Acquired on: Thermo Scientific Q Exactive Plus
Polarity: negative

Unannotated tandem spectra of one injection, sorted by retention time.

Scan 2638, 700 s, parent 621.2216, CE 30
121.0298	100
122.0331	4
124.0772	9
134.0613	3
241.1356	4
255.1507	9
259.1460	7
287.1414	10
303.1361	5
313.0719	5
321.1466	15
553.3231	6
559.2961	13
621.2181	59

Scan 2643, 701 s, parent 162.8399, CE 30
54.0733	3
61.9885	6
74.0148	3
162.8397	100

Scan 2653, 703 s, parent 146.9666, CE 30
58.9592	5
61.9886	100
87.9256	12
102.9492	32
103.9203	2
123.9471	7

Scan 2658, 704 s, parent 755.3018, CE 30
96.6181	17
97.4400	100
121.0300	66
145.6178	16
333.8749	17
440.5650	18

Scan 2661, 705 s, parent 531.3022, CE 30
59.0363	5
67.8823	4
67.8864	6
96.9604	8
98.9561	1
194.8643	1
289.8860	1
450.8362	1
531.3010	100

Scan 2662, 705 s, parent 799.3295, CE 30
67.8895	100
67.8934	26
121.0302	35
204.1407	18
394.6556	18
588.2247	17
765.3240	18
777.7034	19

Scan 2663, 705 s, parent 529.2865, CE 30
60.9046	2
64.8909	2
96.9604	67
191.8059	2
226.1821	2
425.7588	2
462.8783	2
529.2849	100

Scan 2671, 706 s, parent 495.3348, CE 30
55.0394	6
67.9881	10
67.9921	33
78.9595	6
89.0248	70
96.9608	8
203.1202	7
284.2543	7
307.9426	7
364.2629	6
405.2687	6
459.1851	12
495.3386	100

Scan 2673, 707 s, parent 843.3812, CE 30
121.0305	100
169.9818	54
229.1324	65
244.0866	51
405.2673	72
735.3643	65
772.7117	76

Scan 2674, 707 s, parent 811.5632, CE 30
405.2661	100
406.2694	16

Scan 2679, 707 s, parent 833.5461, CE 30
343.2664	2
379.2857	4
405.2660	97
405.3206	3
406.2685	15
425.2325	5
427.2138	24
428.2195	3
471.2396	2
682.0308	2
833.5450	100

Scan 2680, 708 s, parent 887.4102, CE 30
67.9797	44
121.0299	100
132.9353	46
164.8517	48
422.1645	67
481.3172	56
772.7855	59
773.5384	56
880.9827	54

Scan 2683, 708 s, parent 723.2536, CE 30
121.0299	100
165.0207	3
209.0466	23
225.0577	3
253.0734	5
297.1005	4
313.0732	14
357.0644	3
401.0904	5
621.2192	4
665.2487	6
723.2538	30

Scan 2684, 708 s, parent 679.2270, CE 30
68.0546	14
68.0586	9
121.0300	100
122.0337	4
204.8152	4
209.0464	14
225.0575	6
313.0734	8
349.9601	4
453.0987	4
498.8433	4
526.4098	3
621.2200	24
679.2279	26

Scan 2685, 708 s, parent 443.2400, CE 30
386.8622	61
405.2650	100
443.2425	63

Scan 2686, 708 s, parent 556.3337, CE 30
61.9288	1
79.9576	1
96.9602	1
139.0852	1
556.3341	100

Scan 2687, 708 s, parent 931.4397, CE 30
80.0044	100
94.1290	99
301.3524	94

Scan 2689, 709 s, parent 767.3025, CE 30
121.0300	100
122.0335	2
165.0201	5
209.0467	27
225.0580	4
253.0735	6
313.0732	12
357.0621	3
401.0885	9
415.7029	2
665.2475	3
709.2711	4
767.2998	37

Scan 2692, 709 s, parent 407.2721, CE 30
123.0817	1
291.2253	1
343.2640	1
345.2727	1
361.2673	1
363.2853	1
371.2526	1
381.2934	1
389.2662	1
407.2735	100

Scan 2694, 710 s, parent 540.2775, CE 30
96.9604	32
116.0183	30
125.0728	54
223.1896	38
232.1726	38
275.2140	27
289.1952	29
301.1951	62
319.2043	87
353.1931	100
377.2120	56
405.2667	59
411.1966	49
473.2543	60

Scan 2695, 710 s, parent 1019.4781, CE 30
82.0439	67
102.9990	68
121.0299	92
224.9026	76
471.9516	67
678.6751	68
716.4008	82
771.9126	70
897.7999	100

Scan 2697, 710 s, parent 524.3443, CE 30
96.9604	15
117.0548	4
152.9967	12
173.9099	5
270.8877	4
437.3115	76
438.3107	11
524.3453	100

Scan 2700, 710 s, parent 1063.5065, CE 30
121.0301	54
440.1442	43
442.5283	45
1063.5121	100

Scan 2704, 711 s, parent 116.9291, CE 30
51.1637	21
51.5623	20
64.3831	19
68.0067	100
68.0107	39
74.2311	19
91.8352	23
97.4373	63
97.4435	44

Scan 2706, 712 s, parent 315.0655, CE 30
131.0310	19
147.0260	10
151.0370	71
165.0370	8
171.0441	10
175.0208	65
195.0271	98
215.0334	98
235.0396	100
243.1517	17
255.0456	54
275.0518	57
295.0597	7
315.0661	20

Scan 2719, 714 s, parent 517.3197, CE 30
62.0894	2
229.0942	3
293.7909	3
455.3205	6
472.1319	8
473.3296	49
474.3302	6
517.3193	100

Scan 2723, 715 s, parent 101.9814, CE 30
73.5454	98
85.4213	100

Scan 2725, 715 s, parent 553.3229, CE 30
85.9926	1
96.9605	2
136.0020	1
178.8450	1
236.8083	1
553.3237	100

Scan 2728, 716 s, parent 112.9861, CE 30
59.6320	88
72.0909	100
99.9058	84
108.8266	100

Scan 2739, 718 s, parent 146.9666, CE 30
58.9592	3
61.9887	100
87.9257	8
90.9339	3
102.9493	22
123.9468	4

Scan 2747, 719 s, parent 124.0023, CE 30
53.2304	93
61.8630	87
66.3202	94
67.6555	85
74.6282	100

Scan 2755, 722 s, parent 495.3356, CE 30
61.9884	4
68.1003	16
78.9591	8
96.9607	10
145.8552	6
152.9965	5
186.0157	5
270.0047	5
451.3476	18
477.3228	6
495.3426	100

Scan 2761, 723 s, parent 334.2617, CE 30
51.2160	21
68.2427	100
79.0317	19
97.4379	63
118.7326	22
167.6678	24
169.2779	25
180.0216	22
198.5205	24
214.7234	22
264.7559	24

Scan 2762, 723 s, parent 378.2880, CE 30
67.9714	100
89.0250	16
101.0501	14
172.9263	14
369.3644	17

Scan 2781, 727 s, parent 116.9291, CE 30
58.6701	100
111.4202	86

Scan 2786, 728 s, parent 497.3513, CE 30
51.9116	8
68.0367	20
68.0406	56
87.0080	9
87.8957	9
96.9604	100
108.9736	10
112.0921	9
136.9830	9
301.8294	10
320.2171	9
466.1870	11
497.3515	60

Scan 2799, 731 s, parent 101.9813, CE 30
50.7298	93
51.4601	80
63.6297	100

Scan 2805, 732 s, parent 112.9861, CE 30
51.6535	100
56.2131	84
56.9742	78
63.3280	85
67.5395	91
88.1527	100
94.3317	76
97.4395	93
99.7111	82

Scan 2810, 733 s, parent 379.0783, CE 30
171.0261	15
175.0374	21
191.0326	12
195.0437	17
199.0210	34
219.0274	100
239.0338	57
259.0399	88
279.0463	65
299.0525	64
319.0591	50
339.0654	18
359.0718	7
379.0780	34

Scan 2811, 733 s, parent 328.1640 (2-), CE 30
71.0140	4
75.0091	22
85.0299	14
87.0090	2
96.9605	34
113.0247	5
198.2452	2
249.2229	4
293.2123	3
311.2229	2
328.1638	100
481.3037	17
482.3051	5
581.3179	4

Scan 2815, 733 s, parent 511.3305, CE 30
59.0141	48
79.9578	33
96.9607	100
117.0565	52
211.0916	27
283.2663	67
287.2181	29
458.2612	32

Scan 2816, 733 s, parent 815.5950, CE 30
407.2819	100
408.2850	15
815.5945	6

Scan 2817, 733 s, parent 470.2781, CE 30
61.9886	100

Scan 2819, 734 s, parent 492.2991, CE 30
61.9886	22
84.0094	100
112.9859	2
152.9963	2
407.2804	3

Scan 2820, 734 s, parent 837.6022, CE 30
68.0583	3
93.0652	6
343.2656	2
363.2919	3
407.2820	67
408.2849	11
411.2539	2
429.2631	7
837.6020	100

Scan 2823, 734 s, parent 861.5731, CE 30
96.9604	30
453.2335	100
454.2372	18

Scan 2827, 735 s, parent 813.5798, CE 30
67.9562	21
103.9960	3
107.9540	3
120.1541	2
361.2786	3
405.2664	100
406.2702	12
407.2812	31
772.6827	4
813.5739	6

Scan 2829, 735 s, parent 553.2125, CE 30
82.0824	9
96.9604	29
102.9226	8
180.8909	10
461.2000	59
479.2145	36
507.2081	100
509.1639	12
525.3314	13

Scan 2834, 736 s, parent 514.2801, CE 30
61.9886	23
95.0502	4
96.9605	10
167.2013	3
210.9906	3
246.1615	3
395.6981	3
409.2389	7
411.2537	12
427.2452	5
429.2641	100
430.2691	8
454.7394	3
473.2547	16

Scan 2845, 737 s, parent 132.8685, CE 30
52.8133	14
68.2712	100
69.3083	14
79.5952	15
96.2120	17
97.4362	23
97.4416	27

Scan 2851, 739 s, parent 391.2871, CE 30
67.9020	1
391.2870	100

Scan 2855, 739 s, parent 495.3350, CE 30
55.0373	3
55.0397	6
59.0143	4
67.9447	16
67.9487	6
78.9595	3
96.9607	12
115.0408	4
449.3338	7
451.3480	9
477.3292	11
495.3385	100

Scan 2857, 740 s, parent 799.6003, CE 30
407.2821	100
408.2858	13

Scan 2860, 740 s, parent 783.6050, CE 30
121.0300	3
391.2450	2
391.2873	100
392.2909	13
409.2999	6
783.6014	5

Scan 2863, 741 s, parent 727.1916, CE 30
67.8819	100
67.8858	27
152.9604	16
211.9254	14
399.6748	18
493.8066	20

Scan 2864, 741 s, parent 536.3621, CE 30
83.0457	9
84.0095	100
95.8695	11
111.1493	10
194.8649	10
301.1029	11
388.1753	11
447.2233	73
456.5478	10
465.2338	11
509.2221	23

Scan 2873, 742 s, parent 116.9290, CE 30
54.8054	52
66.0637	45
69.5335	100
69.5366	47
97.4411	73
107.4674	42

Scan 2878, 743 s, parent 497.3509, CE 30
79.9574	2
89.9884	1
96.9604	71
351.7279	2
445.0773	2
497.3534	100

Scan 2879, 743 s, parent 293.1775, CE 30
71.0142	8
79.9578	3
192.1164	3
220.1479	36
221.1557	100
222.1592	5
236.1066	94
237.1105	5
293.1795	58

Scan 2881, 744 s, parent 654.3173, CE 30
61.9887	100
120.0823	2
124.0772	3
257.1676	4
289.1573	2
591.3221	10
